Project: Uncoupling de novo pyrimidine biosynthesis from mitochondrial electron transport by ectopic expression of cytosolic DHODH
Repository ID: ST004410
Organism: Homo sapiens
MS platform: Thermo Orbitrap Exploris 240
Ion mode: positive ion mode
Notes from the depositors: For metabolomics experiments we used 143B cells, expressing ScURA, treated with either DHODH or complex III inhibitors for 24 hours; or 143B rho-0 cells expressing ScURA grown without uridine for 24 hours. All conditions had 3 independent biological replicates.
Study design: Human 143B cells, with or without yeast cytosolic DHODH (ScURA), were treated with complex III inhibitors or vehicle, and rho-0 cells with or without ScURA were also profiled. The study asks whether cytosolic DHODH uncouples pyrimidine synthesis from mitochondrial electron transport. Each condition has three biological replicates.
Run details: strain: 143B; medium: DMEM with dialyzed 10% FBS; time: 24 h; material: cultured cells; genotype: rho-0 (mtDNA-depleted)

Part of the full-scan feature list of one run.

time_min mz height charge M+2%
1.48 217.107 2.1e5 - -
1.48 107.070 1.7e5 - -
1.48 237.196 1.3e5 - -
1.49 104.107 5.7e5 - -
1.49 230.248 4.9e5 - -
1.49 197.117 3.1e5 - -
1.49 442.317 2.3e5 - -
1.49 178.123 2.3e5 - -
1.49 115.075 2.1e5 - -
1.51 344.228 9.2e5 - -
1.51 494.324 6.7e5 - -
1.51 179.128 6.6e5 - -
1.51 193.144 5.5e5 - -
1.51 174.149 5.2e5 - -
1.51 532.290 4.9e5 - -
1.51 153.091 3.2e5 - -
1.51 146.118 3.2e5 - -
1.51 263.142 3.1e5 - -
1.51 402.248 2.6e5 - -
1.51 346.259 2.5e5 - -
1.51 179.107 2.4e5 - -
1.51 200.128 2.3e5 - -
1.51 117.091 2.2e5 - -
1.51 343.133 2.0e5 - -
1.51 253.155 1.9e5 - -
1.53 300.290 1.1e6 1 -
1.53 172.133 1.0e6 - -
1.53 183.102 7.5e5 - -
1.53 272.258 4.5e5 - -
1.53 228.159 3.8e5 - -
1.53 265.155 3.3e5 - -
1.53 274.274 3.0e5 - -
1.53 179.091 2.1e5 - -
1.53 275.233 2.0e5 - -
1.53 245.201 1.9e5 - -
1.53 308.280 1.7e5 - -
1.53 400.245 1.5e5 - -
1.53 154.123 1.2e5 - -
1.54 216.159 1.1e6 - -
1.54 165.112 1.0e6 - -
